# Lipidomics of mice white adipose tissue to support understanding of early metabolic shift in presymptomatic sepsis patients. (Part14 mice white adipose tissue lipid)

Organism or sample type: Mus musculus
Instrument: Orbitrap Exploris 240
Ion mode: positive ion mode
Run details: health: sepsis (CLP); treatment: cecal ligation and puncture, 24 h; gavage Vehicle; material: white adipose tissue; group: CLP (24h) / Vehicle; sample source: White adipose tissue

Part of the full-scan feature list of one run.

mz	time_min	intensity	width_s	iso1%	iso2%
898.785	16.20	5.1e9	7	64	22
601.519	16.20	2.3e7	9	-	-
600.507	16.20	1.1e7	6	-	-
881.756	16.20	1.0e7	5	71	-
954.848	16.21	2.5e8	8	74	27
203.086	16.21	1.5e7	29	-	-
203.081	16.22	9.7e6	11	-	-
922.785	16.24	2.1e8	4	67	-
896.771	16.24	9.0e7	4	61	-
924.801	16.25	1.1e9	9	63	23
948.801	16.25	1.2e8	5	68	-
808.740	16.25	2.3e7	4	74	13
940.833	16.25	2.1e7	7	65	-
974.818	16.25	1.9e7	5	66	-
903.744	16.25	1.0e7	5	81	-
834.754	16.28	4.0e8	4	56	18
890.816	16.28	5.5e7	5	53	20
865.726	16.28	9.7e6	4	62	-
860.770	16.29	1.4e9	4	60	18
916.833	16.29	1.6e8	5	61	21
886.786	16.31	1.6e9	5	65	21
950.817	16.31	4.1e8	6	67	24
942.849	16.31	1.6e8	5	69	27
1006.880	16.31	2.8e7	5	76	29
912.801	16.34	7.0e8	5	65	23
980.864	16.34	7.9e7	9	70	29
968.864	16.34	7.0e7	4	62	27
976.832	16.34	5.0e7	6	63	30
880.776	16.35	2.4e7	4	61	-
936.800	16.35	9.6e6	9	66	-
906.790	16.36	3.6e7	3	59	22
938.814	16.36	2.0e7	5	64	-
904.833	16.37	1.5e8	4	64	20
878.815	16.37	6.5e7	3	53	12
796.738	16.37	1.0e7	4	56	-
848.770	16.38	2.3e9	4	59	18
822.755	16.38	5.5e8	3	58	18
930.848	16.39	1.7e8	11	66	-
575.504	16.39	2.1e7	5	43	-
577.520	16.39	1.3e7	7	30	-
874.786	16.40	3.3e9	9	62	20
601.519	16.47	2.3e7	8	42	-
603.534	16.48	1.1e7	11	46	-
900.801	16.49	4.0e9	8	64	21
926.817	16.50	9.7e8	6	66	25
956.864	16.50	2.1e8	6	69	24
912.800	16.50	1.1e7	3	43	-
908.806	16.51	1.1e7	3	-	-
982.880	16.53	5.5e7	6	83	32
976.833	16.53	1.3e7	5	77	-
905.757	16.53	9.5e6	6	60	-
950.817	16.54	6.1e7	4	72	-
924.802	16.54	4.0e7	4	66	-
856.775	16.54	1.6e7	3	48	-
836.770	16.55	2.1e8	5	57	18
892.828	16.55	3.3e7	5	69	16
873.773	16.55	9.8e6	8	-	-
862.786	16.56	8.4e8	5	62	19
952.832	16.56	2.0e8	8	64	24
1008.895	16.56	1.5e7	8	-	-
918.848	16.57	9.8e7	7	68	21
832.775	16.57	2.1e7	6	58	15
888.801	16.59	1.7e9	6	64	21
944.864	16.59	1.9e8	6	66	25
914.817	16.60	1.1e9	5	66	24
884.806	16.60	4.9e7	5	62	20
893.757	16.60	9.8e6	5	75	-
970.880	16.61	1.3e8	5	69	27
858.791	16.61	7.4e7	5	64	19
978.848	16.61	4.1e7	7	80	35
940.831	16.63	9.1e7	4	66	-
898.785	16.63	2.7e7	9	-	-
872.770	16.63	1.6e7	10	-	-
1009.898	16.63	1.0e7	8	44	-
908.807	16.64	9.5e7	3	69	23
882.792	16.64	6.0e7	3	62	-
934.821	16.64	1.6e7	3	64	35
906.843	16.66	6.7e7	9	61	20
850.786	16.67	7.4e8	5	60	17
932.863	16.67	1.9e8	10	68	25
876.801	16.68	2.8e9	7	61	20
603.534	16.68	3.1e7	7	41	-
577.519	16.69	2.5e7	5	40	-
876.713	16.73	1.3e7	5	-	-
902.817	16.75	3.6e9	9	63	21
928.832	16.77	1.1e9	7	66	23
958.880	16.77	2.3e8	11	67	24
954.848	16.77	2.2e8	5	61	27
910.820	16.77	1.6e7	5	73	-
884.808	16.78	1.7e7	5	55	-
1010.911	16.78	1.5e7	6	84	40
971.882	16.78	1.2e7	5	-	-
907.776	16.78	9.4e6	5	53	-
984.895	16.79	1.0e8	6	74	30
900.800	16.79	4.5e7	5	65	-
858.791	16.79	3.7e7	4	53	-
874.785	16.79	3.3e7	6	64	-
832.774	16.79	1.7e7	4	56	-
898.784	16.79	1.3e7	11	87	-
980.863	16.82	3.4e7	6	73	28
